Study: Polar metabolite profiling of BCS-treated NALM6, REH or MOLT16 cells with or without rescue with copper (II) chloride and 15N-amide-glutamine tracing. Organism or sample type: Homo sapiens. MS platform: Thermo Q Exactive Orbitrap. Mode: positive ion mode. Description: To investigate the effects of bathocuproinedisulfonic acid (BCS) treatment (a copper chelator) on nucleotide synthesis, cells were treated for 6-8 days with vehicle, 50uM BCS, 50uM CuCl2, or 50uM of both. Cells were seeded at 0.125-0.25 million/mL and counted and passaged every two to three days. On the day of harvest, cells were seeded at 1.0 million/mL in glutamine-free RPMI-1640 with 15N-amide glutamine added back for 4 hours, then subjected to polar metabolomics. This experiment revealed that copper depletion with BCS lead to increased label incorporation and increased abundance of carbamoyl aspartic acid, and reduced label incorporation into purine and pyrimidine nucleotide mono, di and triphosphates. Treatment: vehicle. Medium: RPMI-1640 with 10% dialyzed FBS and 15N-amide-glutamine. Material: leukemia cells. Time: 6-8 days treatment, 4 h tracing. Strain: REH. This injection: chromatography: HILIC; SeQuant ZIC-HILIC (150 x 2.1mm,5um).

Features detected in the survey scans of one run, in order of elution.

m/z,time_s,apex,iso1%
317.096,339,9.5e4,-
159.048,339,7.5e4,-
365.995,341,6.2e5,-
332.096,341,3.6e5,-
697.016,341,3.5e5,38
362.973,341,2.8e5,-
380.983,341,2.6e5,-
385.069,341,2.1e5,-
444.124,341,1.8e5,-
217.097,341,1.5e5,-
242.066,341,1.3e5,-
128.059,341,1.2e5,-
140.017,341,1.1e5,-
341.097,341,9.2e4,-
326.090,341,9.0e4,-
271.038,342,9.0e5,11
245.076,342,4.9e5,-
491.983,342,3.1e5,-
399.102,342,2.6e5,-
359.107,342,1.7e5,-
454.054,342,1.6e5,-
164.056,342,1.3e5,-
312.064,342,1.3e5,-
251.185,342,8.5e4,-
123.100,342,7.9e4,-
316.065,342,7.8e4,-
351.009,344,4.2e5,-
142.050,344,3.6e5,-
285.107,344,3.0e5,-
140.034,344,1.8e5,-
315.118,344,1.5e5,-
286.091,344,1.4e5,-
385.086,344,1.2e5,-
308.096,344,1.1e5,-
413.081,344,1.0e5,-
199.072,344,1.0e5,-
350.079,344,7.8e4,-
283.037,345,9.2e5,13
86.060,345,3.8e5,-
269.076,345,2.6e5,-
